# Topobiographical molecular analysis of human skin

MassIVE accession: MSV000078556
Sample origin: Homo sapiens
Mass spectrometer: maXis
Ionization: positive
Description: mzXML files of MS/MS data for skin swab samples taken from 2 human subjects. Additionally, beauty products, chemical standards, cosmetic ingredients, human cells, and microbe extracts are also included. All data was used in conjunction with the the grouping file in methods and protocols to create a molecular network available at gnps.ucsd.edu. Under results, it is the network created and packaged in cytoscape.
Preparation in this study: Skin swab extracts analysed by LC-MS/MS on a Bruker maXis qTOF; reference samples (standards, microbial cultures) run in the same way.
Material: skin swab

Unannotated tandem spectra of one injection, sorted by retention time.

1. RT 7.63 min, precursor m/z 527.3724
107.048=21% 135.079=53% 136.084=6% 145.121=46% 146.123=11% 243.100=18% 248.986=4% 251.046=7%
291.078=25% 383.251=10% 385.117=100% 386.121=39% 387.126=6% 387.213=27% 388.218=5% 403.127=7%
453.335=9% 527.367=38%

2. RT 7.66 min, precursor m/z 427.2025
91.076=7% 115.111=7% 131.121=7% 175.169=7% 175.192=7% 200.197=8% 222.181=12% 239.254=7%
273.113=100% 274.116=16% 291.126=9% 307.365=9% 353.223=7% 364.288=8% 398.896=8% 425.426=12%
425.460=9% 425.505=10%

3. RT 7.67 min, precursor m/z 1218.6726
105.068=13% 111.076=12% 130.094=8% 177.147=15% 183.156=20% 201.174=100% 202.177=8% 221.156=8%
255.238=25% 273.257=28% 377.314=10% 401.341=61% 402.349=22% 511.404=9% 601.516=9% 602.510=14%
761.562=8% 1202.030=8%

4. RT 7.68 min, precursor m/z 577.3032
105.098=38% 111.109=11% 133.169=20% 177.202=100% 178.210=13% 179.208=12% 201.236=12% 229.791=11%
251.820=12% 265.324=11% 273.853=16% 287.357=12% 377.429=28% 377.463=11% 378.442=12% 571.263=12%
572.269=18% 573.751=16%

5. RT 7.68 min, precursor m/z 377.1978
105.098=52% 107.148=14% 151.188=15% 165.194=17% 177.201=100% 177.230=15% 178.206=27% 179.209=17%
183.214=50% 184.224=14% 201.240=14% 375.455=17%

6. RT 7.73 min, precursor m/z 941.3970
105.033=12% 111.043=4% 123.043=5% 177.089=30% 178.092=7% 183.095=4% 255.160=3% 295.153=3%
399.175=4% 417.186=8% 565.206=4% 599.279=5% 617.284=4% 819.351=3% 937.433=7% 938.396=12%
939.394=5% 941.392=100%

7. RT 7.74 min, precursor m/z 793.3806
111.043=7% 177.091=10% 215.124=7% 341.264=10% 342.272=4% 383.314=4% 384.324=6% 415.228=4%
445.294=4% 669.345=4% 671.336=5% 723.427=4% 773.500=5% 774.503=4% 790.427=6% 790.533=6%
791.538=4% 793.374=100%

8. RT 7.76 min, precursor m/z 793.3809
101.057=3% 105.033=6% 177.089=9% 201.109=3% 215.127=3% 251.042=3% 341.268=5% 377.195=3%
399.177=3% 415.234=5% 429.247=3% 630.355=3% 669.343=4% 773.496=3% 789.423=3% 790.529=7%
791.523=3% 793.375=100%

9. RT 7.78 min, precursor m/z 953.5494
111.042=11% 273.164=10% 313.237=9% 423.198=6% 441.212=7% 496.256=6% 535.322=8% 537.379=7%
623.318=7% 641.315=16% 681.385=10% 695.361=20% 841.410=9% 842.443=8% 949.598=9% 949.725=6%
950.608=8% 953.544=100%

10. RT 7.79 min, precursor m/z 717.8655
111.043=15% 177.091=100% 178.095=13% 201.112=47% 255.162=15% 273.166=32% 377.194=37% 401.216=27%
428.240=20% 457.174=23% 548.283=15% 597.819=15% 600.802=15% 709.363=16% 709.858=16% 715.397=29%
715.898=25% 717.856=63%

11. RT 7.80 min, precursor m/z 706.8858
105.032=6% 177.090=17% 178.093=4% 201.109=16% 255.161=4% 273.165=5% 274.172=5% 365.134=100%
366.138=22% 367.139=6% 401.214=13% 548.284=5% 597.828=4% 686.530=4% 697.885=4% 703.554=5%
704.479=6% 706.880=4%

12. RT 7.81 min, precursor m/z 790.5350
101.059=21% 111.043=47% 129.053=27% 201.111=29% 215.125=19% 341.266=40% 342.271=15% 415.231=51%
429.249=17% 501.305=21% 629.350=37% 669.340=20% 701.448=15% 709.415=16% 755.493=28% 773.499=73%
774.501=26% 790.527=100%

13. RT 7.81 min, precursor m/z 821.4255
105.034=4% 111.044=3% 177.089=9% 178.095=3% 201.112=3% 223.091=3% 255.159=3% 399.177=3%
527.224=4% 577.297=4% 578.301=5% 579.304=3% 599.282=16% 600.288=5% 617.294=13% 618.297=10%
818.401=3% 821.419=100%

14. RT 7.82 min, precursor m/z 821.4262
105.032=3% 111.043=2% 129.053=2% 177.091=8% 178.094=2% 305.073=2% 345.130=2% 399.179=2%
477.245=2% 545.233=1% 578.304=4% 579.306=1% 599.283=10% 600.283=3% 617.291=10% 618.294=6%
681.264=2% 821.420=100%

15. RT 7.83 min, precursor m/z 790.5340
101.060=32% 111.043=27% 129.053=38% 215.126=19% 341.269=28% 359.275=20% 415.231=20% 429.249=23%
501.302=16% 555.389=17% 629.351=25% 701.445=27% 755.488=16% 771.577=17% 773.505=57% 774.503=21%
788.604=72% 790.527=100%

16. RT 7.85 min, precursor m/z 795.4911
105.033=4% 111.043=4% 129.055=3% 177.090=4% 377.193=2% 455.222=2% 469.232=2% 495.289=3%
523.288=3% 577.299=19% 578.299=4% 669.345=5% 670.354=2% 709.402=3% 774.516=2% 791.532=3%
793.562=40% 795.487=100%

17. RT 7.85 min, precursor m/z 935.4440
105.031=6% 111.045=13% 119.047=7% 129.052=8% 135.081=6% 177.089=17% 191.103=20% 377.188=6%
485.247=6% 559.240=9% 613.290=6% 614.297=6% 799.378=6% 813.411=8% 931.515=6% 932.496=12%
933.492=8% 935.440=100%

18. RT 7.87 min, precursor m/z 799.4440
105.032=20% 111.043=12% 177.090=37% 201.110=9% 265.083=5% 377.194=20% 405.237=5% 465.186=5%
577.299=100% 578.300=33% 579.301=8% 605.340=9% 606.343=5% 795.485=57% 795.567=5% 796.487=97%
797.491=32% 799.434=9%

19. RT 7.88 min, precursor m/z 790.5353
101.059=15% 111.043=63% 129.053=39% 215.128=40% 327.253=13% 341.268=23% 415.229=26% 416.235=14%
429.246=29% 541.371=18% 559.381=14% 629.353=26% 687.435=18% 755.495=35% 773.505=66% 774.511=27%
788.606=21% 790.531=100%

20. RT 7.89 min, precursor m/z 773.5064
101.058=63% 111.043=63% 129.052=48% 201.110=68% 215.127=55% 255.192=43% 273.200=29% 327.249=46%
341.267=81% 415.232=93% 429.247=100% 430.248=31% 541.369=52% 543.283=32% 629.352=88% 630.359=34%
755.496=73% 773.501=46%

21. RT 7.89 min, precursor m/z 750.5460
97.066=3% 111.042=3% 133.085=6% 184.102=3% 231.194=3% 251.040=4% 337.103=3% 345.224=3%
365.129=4% 385.232=48% 386.237=12% 441.328=3% 730.567=4% 743.042=3% 746.594=12% 747.591=7%
748.586=3% 750.542=100%

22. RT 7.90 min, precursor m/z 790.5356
101.059=15% 111.043=42% 129.053=35% 201.109=29% 215.125=26% 255.193=17% 327.249=16% 341.267=26%
355.282=22% 415.234=18% 429.248=41% 557.299=22% 629.357=29% 755.493=21% 756.498=25% 773.501=50%
774.508=27% 790.528=100%

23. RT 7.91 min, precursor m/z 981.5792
111.044=5% 129.050=5% 153.019=3% 201.111=3% 455.219=5% 509.310=3% 537.369=3% 616.342=2%
695.390=3% 709.419=6% 749.448=3% 855.437=9% 895.491=5% 910.515=4% 960.600=3% 977.612=5%
978.612=4% 981.574=100%

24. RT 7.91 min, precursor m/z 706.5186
105.032=5% 111.041=4% 113.098=2% 115.034=3% 177.090=8% 193.091=3% 242.084=3% 244.037=2%
349.264=3% 365.134=40% 366.137=12% 367.134=3% 367.281=4% 377.197=3% 670.615=3% 702.570=6%
703.563=5% 706.515=100%

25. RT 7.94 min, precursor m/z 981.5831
111.042=3% 130.054=4% 201.113=4% 441.207=3% 471.273=4% 529.376=3% 655.321=3% 695.396=4%
709.372=5% 709.386=5% 855.443=7% 895.497=3% 909.523=7% 977.625=9% 978.632=3% 979.551=3%
979.620=3% 981.575=100%

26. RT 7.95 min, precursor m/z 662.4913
107.087=5% 190.123=6% 228.220=7% 277.207=9% 337.110=6% 365.138=14% 377.198=6% 418.233=6%
428.229=7% 445.234=7% 528.302=6% 548.298=7% 569.769=6% 641.510=8% 658.527=7% 659.364=13%
660.358=11% 662.488=100%

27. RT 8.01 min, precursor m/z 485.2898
105.033=1% 177.089=1% 178.093=1% 179.095=1% 405.357=1% 485.286=100%

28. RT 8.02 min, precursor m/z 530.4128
100.078=7% 109.098=7% 136.014=8% 141.106=7% 239.145=7% 267.112=8% 273.223=7% 285.131=7%
311.293=7% 315.185=8% 328.286=7% 341.191=9% 352.111=8% 378.187=9% 450.417=9% 453.329=10%
527.370=7% 530.411=100%

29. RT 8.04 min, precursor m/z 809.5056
111.043=4% 121.063=3% 129.052=5% 147.099=4% 177.089=8% 365.139=4% 469.239=7% 485.284=4%
577.296=4% 578.389=3% 683.362=8% 684.367=3% 723.429=4% 724.435=4% 795.414=4% 805.552=5%
807.525=4% 809.500=100%

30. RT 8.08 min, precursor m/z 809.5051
177.088=3% 301.197=2% 353.306=3% 383.173=2% 451.232=2% 469.244=4% 470.241=2% 485.276=5%
509.306=3% 511.309=3% 537.310=3% 538.310=3% 683.359=4% 805.539=4% 805.574=3% 806.554=3%
807.558=3% 809.501=100%

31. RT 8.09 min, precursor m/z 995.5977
111.043=1% 129.054=2% 201.109=1% 495.291=1% 509.308=2% 655.326=2% 669.346=1% 695.399=1%
709.416=2% 710.410=1% 723.400=2% 777.465=1% 869.450=2% 870.445=1% 923.529=2% 991.643=3%
992.643=2% 995.589=100%

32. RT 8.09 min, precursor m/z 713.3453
105.032=23% 111.043=7% 123.042=5% 177.089=24% 178.096=4% 183.100=4% 337.105=14% 353.302=8%
365.132=13% 366.137=4% 377.197=9% 378.198=9% 379.199=4% 399.174=5% 417.191=6% 418.188=4%
464.287=5% 713.340=100%

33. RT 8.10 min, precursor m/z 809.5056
101.059=1% 111.044=2% 129.053=2% 301.203=1% 429.249=1% 430.249=1% 469.240=6% 509.310=3%
510.321=1% 537.301=4% 577.291=2% 577.367=3% 683.357=3% 684.360=2% 723.422=3% 724.431=1%
770.506=1% 809.501=100%

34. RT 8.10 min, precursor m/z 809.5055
111.042=3% 215.126=1% 341.269=2% 363.255=1% 451.225=1% 469.238=5% 470.240=2% 509.306=4%
510.321=2% 537.302=3% 577.371=3% 683.362=6% 684.359=3% 723.427=4% 724.432=2% 805.542=2%
806.548=2% 809.501=100%

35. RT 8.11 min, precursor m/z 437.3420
95.044=32% 105.068=100% 130.077=32% 135.018=38% 135.121=33% 155.008=65% 187.143=49% 188.157=35%
223.134=32% 229.059=41% 229.161=67% 239.139=48% 263.177=49% 281.185=33% 385.381=39% 392.372=49%
399.254=84% 419.383=54%

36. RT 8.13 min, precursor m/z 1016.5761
105.033=37% 111.043=21% 177.091=86% 183.098=18% 201.110=60% 255.159=25% 377.196=24% 401.215=17%
777.404=75% 778.406=32% 779.412=17% 799.384=100% 800.388=27% 817.395=64% 818.398=18% 999.544=37%
1000.545=37% 1016.566=45%

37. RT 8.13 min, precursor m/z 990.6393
111.042=21% 129.055=30% 183.096=10% 197.112=10% 201.111=14% 215.127=19% 327.252=12% 341.267=15%
342.273=14% 541.371=10% 629.334=16% 709.412=10% 763.462=13% 869.443=11% 901.554=12% 973.604=15%
974.614=12% 990.632=100%

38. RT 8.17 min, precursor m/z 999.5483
105.032=14% 111.043=19% 177.089=46% 178.093=11% 183.102=10% 201.111=19% 255.162=15% 377.193=18%
378.194=11% 577.302=15% 605.343=22% 777.404=100% 778.404=46% 779.409=13% 995.589=60% 996.593=86%
997.591=26% 999.542=16%

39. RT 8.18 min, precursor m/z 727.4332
85.102=2% 141.163=17% 142.163=3% 177.089=3% 223.145=7% 243.090=2% 273.167=2% 293.150=2%
327.843=2% 341.199=2% 363.104=2% 363.303=5% 364.301=3% 365.134=100% 366.138=30% 367.144=4%
725.611=3%

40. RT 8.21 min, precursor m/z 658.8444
105.033=7% 111.042=13% 177.089=100% 178.092=28% 183.098=7% 201.111=13% 255.161=7% 297.171=7%
328.188=8% 377.194=21% 378.197=12% 401.219=10% 497.772=9% 498.272=7% 498.786=9% 500.250=7%
597.823=20% 655.439=8%

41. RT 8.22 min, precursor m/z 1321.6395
105.032=3% 177.090=9% 178.093=3% 184.105=2% 255.162=3% 377.195=5% 378.199=3% 379.198=3%
745.338=3% 799.382=3% 945.440=2% 999.486=3% 1199.599=2% 1316.666=3% 1317.683=5% 1318.674=7%
1319.679=3% 1321.633=100%

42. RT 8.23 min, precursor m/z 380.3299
97.004=6% 125.057=6% 141.162=100% 142.170=16% 149.021=10% 159.116=6% 167.178=8% 175.100=6%
179.084=5% 195.123=6% 223.144=51% 224.150=9% 243.149=6% 267.242=6% 275.261=5% 340.864=6%
363.296=17% 364.315=6%

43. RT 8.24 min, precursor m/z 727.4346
141.163=13% 223.144=11% 363.299=9% 364.304=2% 365.134=100% 366.138=22% 367.141=2%

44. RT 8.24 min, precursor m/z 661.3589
105.030=7% 142.937=11% 177.091=11% 239.083=9% 243.114=8% 327.248=9% 337.111=9% 365.142=7%
377.184=9% 378.196=9% 513.361=7% 541.405=24% 542.412=11% 543.407=8% 581.400=13% 582.390=7%
659.421=11% 661.357=100%

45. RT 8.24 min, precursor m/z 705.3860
151.031=4% 214.147=3% 265.101=4% 283.112=5% 287.153=4% 337.103=4% 338.107=5% 339.107=6%
365.134=59% 366.137=14% 541.408=3% 585.434=27% 586.430=7% 587.423=7% 601.428=4% 601.628=4%
605.423=3% 705.383=100%

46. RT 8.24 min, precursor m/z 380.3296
99.117=8% 114.134=5% 140.116=6% 141.163=100% 142.166=13% 155.072=5% 166.944=5% 175.996=6%
223.145=55% 224.152=14% 227.098=7% 241.155=9% 263.108=5% 329.183=5% 363.301=15% 364.305=6%

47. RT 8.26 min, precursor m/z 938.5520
101.060=12% 105.031=38% 129.055=18% 177.089=46% 183.100=15% 199.167=93% 240.154=11% 377.197=39%
378.194=14% 399.274=18% 400.282=13% 545.235=12% 567.308=24% 576.394=12% 599.391=13% 821.456=11%
935.643=11% 938.549=100%

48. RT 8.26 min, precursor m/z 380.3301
93.033=7% 99.116=10% 117.091=6% 127.075=7% 141.162=100% 142.165=24% 149.020=10% 177.086=6%
203.118=6% 223.143=66% 224.152=10% 225.157=6% 252.043=7% 272.100=7% 297.043=6% 347.174=7%
363.300=26% 364.306=7%

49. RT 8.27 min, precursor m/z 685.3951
101.061=2% 105.034=6% 177.090=6% 178.095=5% 227.123=3% 321.106=12% 339.215=2% 345.121=2%
385.286=6% 397.218=5% 545.223=4% 548.268=3% 603.442=16% 604.444=5% 653.464=4% 682.442=3%
683.392=4% 685.389=100%

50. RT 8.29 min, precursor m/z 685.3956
105.032=3% 111.044=3% 123.043=1% 177.089=5% 178.091=2% 321.109=2% 322.104=1% 341.267=2%
342.267=3% 343.268=1% 345.129=1% 385.282=1% 603.441=2% 604.444=2% 665.417=1% 681.437=1%
682.443=1% 685.391=100%

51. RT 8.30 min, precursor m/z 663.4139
105.031=21% 111.043=7% 177.090=100% 178.092=22% 179.097=7% 201.110=10% 341.267=55% 342.268=17%
343.267=6% 365.162=7% 377.197=46% 378.200=19% 401.214=10% 541.370=13% 542.379=6% 581.460=6%
660.392=6% 663.406=6%

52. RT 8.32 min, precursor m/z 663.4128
101.059=13% 105.031=25% 111.042=5% 123.044=4% 177.090=100% 178.092=16% 201.110=8% 341.267=85%
342.270=17% 343.273=5% 370.229=4% 377.194=63% 378.198=18% 401.214=7% 505.239=6% 506.248=4%
541.369=17% 542.375=6%

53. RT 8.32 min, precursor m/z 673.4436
111.044=13% 177.089=5% 178.978=4% 193.020=4% 205.085=7% 207.108=4% 273.167=17% 295.150=8%
297.099=4% 313.160=16% 393.127=12% 534.277=4% 595.420=8% 652.442=4% 670.433=5% 671.403=5%
671.527=5% 673.441=100%

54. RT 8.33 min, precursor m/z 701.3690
105.033=6% 105.072=3% 155.181=3% 163.072=5% 177.086=3% 217.134=3% 226.951=4% 243.146=3%
267.157=6% 283.257=3% 335.295=3% 337.102=32% 338.105=10% 339.114=3% 377.195=9% 535.371=3%
551.882=4% 701.365=100%

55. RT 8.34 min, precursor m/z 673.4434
111.043=5% 129.050=4% 175.014=9% 193.027=4% 201.111=5% 202.122=5% 205.086=7% 261.114=5%
273.165=5% 274.177=5% 313.160=15% 314.165=5% 321.075=4% 393.127=11% 533.288=8% 596.401=5%
671.370=4% 673.441=100%

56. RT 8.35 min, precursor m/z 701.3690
91.055=2% 105.032=4% 124.043=2% 243.202=2% 247.021=2% 337.104=19% 338.106=3% 339.112=3%
343.152=3% 353.167=2% 370.260=2% 377.191=3% 430.243=2% 584.387=2% 669.858=2% 697.423=3%
698.397=4% 701.364=100%

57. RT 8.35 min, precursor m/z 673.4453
111.045=6% 153.026=4% 175.011=6% 177.088=6% 193.023=4% 261.126=6% 273.170=11% 283.261=6%
295.149=8% 313.160=18% 314.164=5% 353.157=5% 391.226=4% 393.127=12% 394.128=5% 533.295=6%
671.430=4% 673.440=100%

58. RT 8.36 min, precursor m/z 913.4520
111.041=6% 177.089=19% 178.091=7% 201.110=8% 345.128=6% 397.099=6% 527.222=11% 537.254=6%
578.304=8% 579.294=11% 599.283=24% 600.286=22% 601.289=9% 617.294=10% 618.296=10% 685.389=10%
892.476=6% 913.443=100%

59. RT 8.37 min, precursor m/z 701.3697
132.101=2% 163.074=3% 171.033=2% 177.091=5% 193.120=3% 221.122=2% 227.068=2% 274.164=2%
299.010=2% 337.102=24% 338.110=7% 345.745=2% 377.197=4% 379.220=2% 390.240=2% 509.373=2%
623.439=3% 701.365=100%

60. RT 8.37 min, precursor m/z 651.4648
98.983=9% 111.043=19% 129.053=20% 140.995=6% 167.106=6% 247.137=7% 273.169=100% 274.173=15%
284.145=8% 337.103=44% 353.143=9% 357.266=8% 493.290=19% 633.447=55% 634.448=20% 636.458=7%
648.434=13% 649.490=8%
